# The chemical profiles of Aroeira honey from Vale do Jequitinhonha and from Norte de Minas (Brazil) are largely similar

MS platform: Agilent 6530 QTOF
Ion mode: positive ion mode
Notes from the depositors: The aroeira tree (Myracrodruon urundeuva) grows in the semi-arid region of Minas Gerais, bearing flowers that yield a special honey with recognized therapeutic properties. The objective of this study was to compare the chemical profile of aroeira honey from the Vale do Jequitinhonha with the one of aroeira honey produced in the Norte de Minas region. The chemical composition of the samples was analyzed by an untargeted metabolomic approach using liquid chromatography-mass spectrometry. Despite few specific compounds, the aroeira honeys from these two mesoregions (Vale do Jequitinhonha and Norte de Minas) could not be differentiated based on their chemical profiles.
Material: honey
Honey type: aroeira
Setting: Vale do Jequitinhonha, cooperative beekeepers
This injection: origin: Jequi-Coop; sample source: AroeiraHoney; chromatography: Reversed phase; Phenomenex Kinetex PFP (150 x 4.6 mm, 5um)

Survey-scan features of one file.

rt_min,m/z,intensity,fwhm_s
6.17,959.963,8.8e2,16
6.18,110.009,2.2e3,25
6.18,149.059,1.7e3,4
6.18,123.082,9.6e2,14
6.18,194.117,2.8e3,32
6.18,490.192,2.7e3,6
6.18,347.126,1.5e3,4
6.19,365.131,2.1e3,6
6.19,170.996,1.2e3,30
6.19,382.147,1.2e3,8
6.19,223.096,9.5e2,8
6.20,301.192,1.4e3,5
6.20,162.131,1.3e3,19
6.20,412.218,1.2e3,30
6.20,154.975,1.1e3,26
6.20,325.274,9.7e2,5
6.21,135.044,1.6e3,25
6.22,173.072,2.8e3,4
6.23,115.930,9.0e2,4
6.23,136.062,1.6e3,13
6.23,234.151,1.3e3,5
6.23,394.300,9.3e2,21
6.24,351.122,1.8e3,7
6.24,250.091,1.2e3,4
6.25,274.107,2.2e3,5
6.25,152.056,1.2e3,9
6.25,193.931,1.1e3,5
6.25,243.942,1.0e3,23
6.26,244.098,1.9e3,4
6.26,265.125,1.3e3,4
6.26,382.144,1.0e3,7
6.27,166.087,1.8e3,6
6.27,232.098,1.5e3,10
6.27,365.105,1.3e3,7
6.27,174.091,1.3e3,6
6.27,330.145,1.1e3,5
6.27,168.953,1.0e3,3
6.27,372.103,9.9e2,5
6.28,220.097,2.1e3,5
6.28,328.196,1.3e3,5
6.28,141.959,1.1e3,13
6.28,208.098,1.0e3,7
6.28,126.949,1.0e3,12
6.28,109.028,1.0e3,8
6.29,445.794,1.2e3,28
6.29,223.064,8.7e2,22
6.29,132.081,3.1e3,5
6.29,123.045,9.8e2,11
6.30,143.073,1.3e3,3
6.30,122.055,1.3e3,3
6.30,392.287,1.0e3,30
6.30,124.965,9.5e2,2
6.30,153.040,9.3e2,3
6.31,323.124,2.2e3,4
6.31,166.959,1.3e3,19
6.31,122.051,1.1e3,6
6.32,329.169,2.1e3,5
6.32,134.942,1.6e3,5
6.32,320.117,9.6e2,7
6.32,501.155,9.6e2,5
6.33,441.801,1.4e3,51
6.34,339.155,2.2e3,4
6.34,149.057,1.5e3,5
6.34,159.093,1.4e3,5
6.34,124.962,1.0e3,3
6.34,230.956,9.2e2,12
6.35,152.981,1.4e3,27
6.35,193.933,9.0e2,3
6.35,188.882,8.9e2,4
6.35,255.124,8.8e2,4
6.36,170.998,1.2e3,3
6.36,142.905,9.9e2,9
6.37,316.994,1.0e3,4
6.37,216.979,9.8e2,16
6.38,234.148,1.3e3,11
6.38,174.991,1.0e3,6
6.38,207.032,9.1e2,5
6.39,102.945,8.9e2,12
6.40,114.969,9.0e2,12
6.40,122.965,2.9e3,2
6.40,137.964,1.4e3,8
6.41,297.241,3.1e3,7
6.41,109.944,2.0e3,3
6.41,134.893,2.0e3,10
6.41,579.292,1.6e3,3
6.41,255.268,1.5e3,5
6.41,109.101,1.5e3,3
6.41,261.044,1.2e3,5
6.41,317.115,1.2e3,5
6.41,105.033,1.2e3,7
6.41,363.110,1.1e3,5
6.41,277.177,9.6e2,3
6.41,124.039,9.6e2,6
6.41,104.108,9.2e2,5
6.41,287.237,8.7e2,6
6.42,393.297,3.1e3,9
6.42,279.160,1.9e3,6
6.42,245.080,1.2e3,4
6.42,125.929,1.2e3,3
6.42,341.265,1.1e3,4
6.42,379.281,8.8e2,12
6.43,315.157,2.9e3,6
6.43,313.181,1.2e3,7
6.43,221.118,1.1e3,5
6.43,441.301,1.0e3,11
6.43,271.208,9.9e2,9
6.43,133.064,9.5e2,15
6.44,943.993,1.9e3,7
6.44,273.224,1.2e3,5
6.44,219.049,1.0e3,13
6.44,223.096,9.9e2,7
6.45,161.061,2.4e3,5
6.45,325.273,1.2e3,11
6.45,119.050,1.2e3,7
6.45,445.792,8.7e2,3
6.45,193.929,1.1e3,3
6.45,236.153,9.6e2,6
6.45,158.059,9.0e2,9
6.46,129.055,1.1e3,4
6.46,299.161,1.0e3,6
6.46,112.972,8.9e2,17
6.47,136.076,1.4e3,7
6.47,109.028,1.1e3,6
6.47,382.145,1.0e3,7
6.47,120.046,9.0e2,7
6.48,153.137,1.2e3,12
6.48,141.004,9.9e2,6
6.48,146.060,9.8e2,7
6.49,353.304,1.5e3,10
6.49,265.024,1.3e3,10
6.49,179.090,1.2e3,5
6.50,170.995,1.0e3,11
6.50,126.948,9.4e2,4
6.50,207.033,9.1e2,13
6.51,652.246,2.1e3,9
6.51,247.116,9.3e2,6
6.51,130.028,8.7e2,13
6.52,150.091,1.5e3,9
6.52,190.087,1.3e3,8
6.52,353.301,1.1e3,6
6.53,127.039,2.4e3,8
6.53,244.098,1.5e3,13
6.53,424.043,1.2e3,6
6.53,341.265,9.1e2,3
6.54,464.063,2.6e3,9
6.54,709.191,1.6e3,9
6.54,412.088,1.5e3,10
6.54,109.943,1.1e3,3
6.54,145.050,9.8e2,7
6.55,276.055,2.5e3,9
6.56,274.109,1.9e3,8
6.56,141.003,1.3e3,20
6.56,353.305,1.2e3,4
6.56,293.174,1.1e3,5
6.56,179.088,1.7e3,6
6.56,152.981,1.3e3,5
6.56,117.057,1.0e3,5
6.56,546.153,1.0e3,7
6.57,402.064,2.2e3,6
6.57,174.093,1.3e3,4
6.57,266.131,1.2e3,9
6.57,228.102,1.0e3,7
6.57,202.086,9.6e2,6
6.58,418.035,1.9e3,13
6.58,268.118,1.4e3,5
6.58,388.078,1.4e3,10
6.58,731.173,1.3e3,11
6.58,298.126,1.1e3,8
6.58,248.150,9.8e2,8
6.58,185.111,9.1e2,9
6.59,144.081,2.0e3,8
6.59,280.118,1.8e3,6
6.59,298.130,1.5e3,5
6.59,143.059,1.4e3,11
6.59,162.131,1.4e3,19
6.59,310.079,1.2e3,11
6.59,420.033,1.1e3,12
6.60,699.233,2.2e3,10
6.60,222.113,1.1e3,7
6.60,405.176,1.0e3,4
6.60,134.097,8.7e2,12
6.61,501.158,3.2e3,4
6.61,382.059,1.7e3,11
6.61,715.199,1.2e3,11
6.61,166.962,8.7e2,7
6.61,528.145,2.9e3,7
6.61,387.164,1.2e3,5
6.61,470.168,1.2e3,4
6.61,204.102,1.1e3,8
6.61,386.085,1.0e3,12
6.61,752.145,1.0e3,4
6.61,517.181,9.6e2,5
6.61,547.144,9.3e2,5
6.61,282.187,9.2e2,6
6.61,855.267,8.8e2,4
6.62,133.083,1.4e3,8
6.62,108.079,1.3e3,10
6.62,405.173,1.3e3,5
6.62,412.093,1.2e3,11
6.62,723.193,1.1e3,3
6.62,451.112,1.1e3,4
6.62,544.113,1.0e3,5
6.63,353.133,2.8e3,4
6.63,255.983,2.7e3,5
6.63,518.213,2.3e3,3
6.63,117.058,1.9e3,4
6.63,385.085,1.8e3,3
6.63,553.148,1.6e3,6
6.63,539.158,1.6e3,4
6.63,542.185,1.5e3,3
6.63,701.218,1.3e3,3
6.63,515.188,1.3e3,5
6.63,101.039,1.3e3,4
6.63,381.051,1.1e3,11
6.63,230.080,1.1e3,8
6.63,753.156,9.8e2,5
6.63,224.032,8.9e2,5
6.64,520.205,2.5e3,3
6.64,391.095,2.0e3,5
6.64,375.123,1.4e3,3
6.64,556.172,1.4e3,3
6.64,104.107,1.4e3,8
6.64,257.980,1.2e3,5
6.64,264.054,1.2e3,9
6.64,243.941,1.1e3,17
6.64,317.982,1.0e3,4
6.64,373.106,9.9e2,6
6.64,578.156,9.6e2,2
6.64,397.114,9.0e2,6
6.65,250.039,2.0e3,5
6.65,407.068,1.6e3,4
6.65,419.315,1.0e3,11
6.65,554.150,9.8e2,5
6.66,302.011,2.8e3,6
6.66,299.114,2.3e3,5
6.66,454.172,1.2e3,11
6.66,387.086,1.1e3,4
6.66,536.393,9.1e2,7
6.66,323.993,8.7e2,5
6.67,339.106,2.9e3,6
6.67,365.106,2.8e3,10
6.67,179.089,1.2e3,9
6.67,156.079,9.6e2,4
6.67,924.024,9.4e2,7
6.68,392.095,9.8e2,7
6.69,320.125,3.4e3,4
6.69,321.140,2.0e3,3
6.69,274.107,1.1e3,5
6.69,233.135,9.3e2,7
6.70,401.192,9.3e2,9
6.71,152.905,1.5e3,3
6.71,303.121,1.2e3,4
6.71,154.974,1.1e3,17
6.71,313.175,1.1e3,13
6.72,449.115,8.7e2,6
6.72,121.029,3.1e3,7
6.72,242.101,2.4e3,5
6.72,109.944,1.6e3,2
6.72,244.941,1.5e3,5
6.72,179.070,1.3e3,4
6.72,129.102,1.2e3,7
6.72,107.072,1.0e3,2
6.73,279.160,1.4e3,15
6.73,124.039,1.0e3,6
6.73,333.104,9.5e2,6
6.73,271.203,9.4e2,4
6.73,341.267,9.4e2,13
6.73,109.102,9.1e2,9
6.74,315.158,2.1e3,13
6.74,234.150,1.3e3,9
6.74,245.078,9.7e2,3
6.74,175.920,9.7e2,14
6.74,105.034,9.5e2,5
6.74,223.098,9.0e2,4
6.75,220.119,2.2e3,4
6.75,299.159,9.9e2,4
6.75,255.268,9.4e2,8
6.75,202.106,9.4e2,3
6.76,297.240,3.3e3,14
6.76,112.042,8.9e2,4
6.77,441.802,1.3e3,20
6.77,185.113,1.2e3,7
6.77,140.958,1.1e3,9
6.77,393.202,1.4e3,4
6.77,152.980,1.4e3,19
6.77,325.272,1.2e3,22
6.77,295.165,1.1e3,5
6.78,445.802,8.9e2,3
6.78,446.203,8.7e2,8
6.79,143.061,1.0e3,13
6.79,231.084,9.0e2,3
6.80,152.902,1.3e3,9
6.80,141.958,1.2e3,13
6.81,366.088,9.8e2,4
6.81,178.121,8.9e2,3
6.82,162.130,1.5e3,25
6.82,446.199,9.2e2,4
6.83,274.117,1.7e3,4
6.83,179.072,1.2e3,9
6.83,140.955,1.1e3,9
6.83,394.297,8.7e2,9
6.84,230.130,1.4e3,5
6.84,333.107,1.3e3,8
6.84,122.054,1.2e3,16
6.84,185.110,1.1e3,13
6.85,149.057,1.8e3,14
6.85,108.082,9.6e2,12
6.86,207.032,1.2e3,7
6.86,105.034,9.5e2,9
6.86,371.315,9.1e2,4
6.87,191.118,3.3e3,4
6.87,121.028,1.8e3,7
6.87,156.078,1.4e3,5
6.87,133.064,9.9e2,7
6.88,173.107,2.6e3,4
6.88,234.113,1.5e3,7
6.88,501.159,1.4e3,4
6.88,132.103,1.2e3,4
6.88,273.222,8.7e2,2
6.88,252.121,1.2e3,4
6.88,148.075,9.5e2,7
6.89,298.129,2.8e3,7
6.89,221.093,2.1e3,12
6.89,234.148,1.4e3,17
6.89,166.959,1.3e3,32
6.89,157.076,8.9e2,8
6.90,262.108,1.4e3,6
6.90,529.155,9.3e2,2
6.91,146.060,3.0e3,5
6.91,367.152,2.7e3,4
6.91,141.960,1.1e3,6
6.91,120.907,1.0e3,11
6.91,174.054,1.0e3,5
6.91,205.096,8.7e2,3
6.92,136.076,2.9e3,5
6.92,192.066,1.3e3,3
6.93,118.066,1.2e3,6
6.93,193.930,1.2e3,17
6.93,273.187,1.2e3,15
6.93,134.942,1.1e3,9
6.93,120.046,1.0e3,9
6.93,237.086,9.1e2,4
6.94,216.980,9.8e2,14
6.94,176.071,9.0e2,9
6.94,134.893,1.7e3,22
6.94,159.063,1.2e3,10
6.94,337.141,1.0e3,8
6.94,250.085,9.0e2,6
6.95,543.182,2.3e3,4
6.95,244.942,1.9e3,21
6.95,126.968,1.3e3,6
6.96,313.179,1.0e3,10
6.97,231.082,1.3e3,10
6.97,106.942,9.9e2,5
6.98,121.029,1.5e3,4
6.98,134.096,1.5e3,4
6.99,264.128,1.6e3,3
6.99,353.303,1.5e3,26
6.99,123.118,1.5e3,3
6.99,140.957,1.2e3,9
6.99,111.044,1.1e3,13
6.99,124.962,1.0e3,7
6.99,134.943,1.0e3,6
6.99,204.105,9.2e2,4
6.99,129.052,1.0e3,3
6.99,349.180,1.0e3,6
7.00,110.073,1.1e3,4
7.01,170.996,1.2e3,16
7.01,115.931,1.1e3,4
7.01,109.028,1.1e3,14
7.02,441.296,1.1e3,12
7.03,154.976,1.1e3,18
7.03,102.946,8.7e2,7
7.04,152.904,1.6e3,22
7.04,339.155,9.8e2,11
7.04,207.035,9.6e2,5
7.04,216.978,1.0e3,13
7.04,126.949,9.5e2,19
7.04,157.079,9.0e2,5
7.05,136.985,9.1e2,3
7.05,224.092,9.1e2,10
7.06,100.932,2.3e3,33
7.06,311.132,2.3e3,7
7.06,133.065,1.3e3,7
7.06,206.117,1.2e3,7
7.06,233.136,1.0e3,9
7.06,218.112,9.0e2,9
7.07,244.942,1.9e3,23
7.07,445.796,1.2e3,18
7.08,333.105,1.6e3,11
7.08,400.152,1.0e3,3
7.09,136.076,1.6e3,4
7.09,265.023,1.3e3,17
7.09,234.150,1.2e3,7
7.10,207.032,1.2e3,8
7.10,341.268,1.1e3,13
7.10,118.067,9.5e2,4
7.10,114.971,8.8e2,5
7.10,313.122,8.7e2,19
7.10,289.155,2.5e3,4
